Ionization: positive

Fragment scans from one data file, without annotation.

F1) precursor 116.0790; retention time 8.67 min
43.0246 / 100
56.0478 / 100
69.0323 / 100
98.0659 / 100

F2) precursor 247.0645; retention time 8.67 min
45.0454 / 100
70.0643 / 20
84.0437 / 4
112.0878 / 13
118.0869 / 65
130.0485 / 29
130.0965 / 8

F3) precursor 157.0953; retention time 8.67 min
54.9840 / 100
56.0469 / 100
72.0781 / 88
97.0492 / 100
103.0395 / 88
115.9535 / 100

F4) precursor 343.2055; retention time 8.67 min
85.0743 / 5
98.0703 / 8
112.0878 / 18
141.1135 / 100

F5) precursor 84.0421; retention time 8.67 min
41.0373 / 21
42.0335 / 100
43.0353 / 12
43.0527 / 12

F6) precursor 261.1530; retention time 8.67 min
42.0350 / 7
59.0603 / 100

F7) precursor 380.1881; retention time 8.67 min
70.0619 / 4
70.0666 / 13
84.0424 / 9
110.0654 / 4
110.0713 / 22
130.0933 / 13
156.0755 / 100
197.1355 / 13
380.1926 / 13

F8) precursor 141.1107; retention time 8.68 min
42.0340 / 100
44.0502 / 11
58.0642 / 14
71.0599 / 8
85.0755 / 26
112.0862 / 18

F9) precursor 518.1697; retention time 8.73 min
85.0252 / 8
89.0583 / 7
97.0273 / 24
109.0247 / 16
115.0282 / 16
120.0664 / 7
130.0920 / 8
143.0299 / 100
145.0535 / 16
161.0391 / 24
180.0782 / 8
215.0459 / 7
245.0672 / 16
251.0409 / 7
281.0939 / 7
287.0707 / 33
293.1439 / 7
305.0889 / 16
311.9456 / 7
383.0959 / 8
421.9266 / 7

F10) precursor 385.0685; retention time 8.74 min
45.0464 / 17
59.0593 / 100
104.9866 / 20
129.0493 / 17
144.9825 / 17
367.1627 / 17

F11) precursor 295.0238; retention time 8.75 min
59.0604 / 37
149.9904 / 11
168.0667 / 37
169.9833 / 100
192.0423 / 12
225.1207 / 11

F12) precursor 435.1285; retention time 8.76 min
45.0454 / 8
112.0847 / 15
141.1134 / 100

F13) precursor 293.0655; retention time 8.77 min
112.9970 / 83
128.9503 / 100
136.1114 / 83
142.9943 / 100
145.0936 / 83
215.1769 / 83
259.1568 / 83

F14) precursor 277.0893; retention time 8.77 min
57.0670 / 8
57.0723 / 8
59.0614 / 23
74.0950 / 8
95.0859 / 6
105.0367 / 6
107.0866 / 8
112.0847 / 23
115.0353 / 23
141.1134 / 30
147.0414 / 6
185.0316 / 8
185.0411 / 39
185.0946 / 15
188.0874 / 6
192.0518 / 6
258.9286 / 6
277.0903 / 100

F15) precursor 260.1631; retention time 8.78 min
43.0200 / 7
67.0526 / 18
81.0713 / 7
84.0421 / 18
86.0965 / 82
98.9722 / 27
98.9763 / 69
101.0666 / 9
111.0443 / 9
130.0464 / 100
141.1163 / 9
161.0932 / 9
167.0890 / 7
198.1108 / 7
243.0757 / 9
243.0975 / 9

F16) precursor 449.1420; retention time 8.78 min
59.0603 / 100
141.1117 / 49
309.0351 / 6

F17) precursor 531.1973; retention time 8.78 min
141.1154 / 100
391.0901 / 13

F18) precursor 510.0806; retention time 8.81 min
130.0968 / 40
169.9782 / 20
169.9818 / 100
331.0968 / 17
363.0911 / 40
438.2219 / 17
465.1298 / 40
493.1103 / 40

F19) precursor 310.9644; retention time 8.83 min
59.0595 / 100
103.0469 / 88
206.0278 / 88

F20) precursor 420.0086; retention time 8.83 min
141.1152 / 15
169.9870 / 100
294.9976 / 18

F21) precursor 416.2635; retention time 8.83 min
41.0396 / 17
71.0824 / 20
115.0746 / 20
159.1025 / 17
186.1382 / 20
214.1433 / 17
244.1342 / 20
244.1517 / 100
254.1211 / 17
258.1710 / 100
269.1028 / 17
283.9223 / 20
288.9814 / 60
290.9784 / 80
301.1026 / 17
388.2764 / 17
416.2625 / 80

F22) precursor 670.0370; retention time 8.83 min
169.9857 / 10
294.9939 / 29
420.0101 / 100
442.0126 / 10
545.0201 / 10

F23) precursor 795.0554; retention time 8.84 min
420.0111 / 100
544.9849 / 10
545.0176 / 93
670.0305 / 16
670.0631 / 10

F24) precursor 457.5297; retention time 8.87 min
95.0830 / 10
126.0200 / 100
267.1130 / 10
288.9854 / 12
366.2150 / 10
413.9950 / 66
414.0321 / 24

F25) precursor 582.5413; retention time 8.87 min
103.0923 / 29
126.0127 / 33
126.0174 / 67
174.0791 / 29
251.0387 / 100
270.0040 / 67
288.9632 / 33
334.2976 / 29
395.0261 / 100
413.9860 / 67
413.9946 / 67
523.0271 / 33

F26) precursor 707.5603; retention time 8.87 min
169.9819 / 10
251.0387 / 33
395.0233 / 100
432.0977 / 10
457.9758 / 22
523.0400 / 22
658.3207 / 10

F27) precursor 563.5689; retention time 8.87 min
126.0195 / 100
251.0304 / 33
376.0296 / 33
378.0397 / 29

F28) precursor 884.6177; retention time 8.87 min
251.0195 / 100
568.9832 / 88
634.4308 / 88
724.2322 / 88
821.9491 / 100

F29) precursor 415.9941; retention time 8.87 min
55.0599 / 14
71.0882 / 16
111.0401 / 16
123.1114 / 14
129.0521 / 33
165.9599 / 16
261.1338 / 14
288.9905 / 65
290.9779 / 100

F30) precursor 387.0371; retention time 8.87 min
59.0615 / 39
72.0853 / 8
108.0076 / 19
126.0204 / 100
178.0693 / 8
220.0730 / 8
261.9170 / 10
273.0104 / 59
328.3122 / 8

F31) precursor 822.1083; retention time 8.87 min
89.0556 / 21
221.0875 / 21
251.0425 / 100
447.1127 / 21
501.0461 / 24
561.8104 / 21
796.0865 / 21

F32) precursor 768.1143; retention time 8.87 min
126.0190 / 10
251.0342 / 29
376.0561 / 74
501.0634 / 100
626.0853 / 24
751.0832 / 7

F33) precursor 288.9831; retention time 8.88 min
163.9658 / 100

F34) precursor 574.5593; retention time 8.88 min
126.0158 / 20
126.0206 / 100
148.0028 / 17
251.0320 / 60
354.1844 / 17
387.0293 / 60
398.0232 / 60
521.3923 / 17
523.0271 / 60

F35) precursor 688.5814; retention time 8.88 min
420.0231 / 88
430.0811 / 100
454.1731 / 88
503.2938 / 100
547.5164 / 88
626.0694 / 100
670.5651 / 88

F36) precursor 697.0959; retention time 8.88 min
126.0114 / 40
126.0224 / 100
251.0367 / 60
376.0346 / 20
468.2513 / 17
501.0604 / 40
520.5153 / 17
556.5351 / 17
626.0748 / 60

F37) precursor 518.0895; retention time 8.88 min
126.0201 / 39
251.0352 / 100

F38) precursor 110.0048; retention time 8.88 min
77.0432 / 88
82.0493 / 100

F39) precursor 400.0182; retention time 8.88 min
60.0573 / 22
101.0611 / 11
136.0621 / 10
141.1183 / 11
148.0056 / 100
150.0021 / 55
265.1316 / 10
274.9973 / 45
294.0630 / 10

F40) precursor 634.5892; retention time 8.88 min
204.0831 / 24
251.0270 / 24
251.0359 / 100
491.1983 / 21
501.0588 / 100
520.4976 / 24
520.5104 / 50
611.8209 / 21
626.0624 / 75
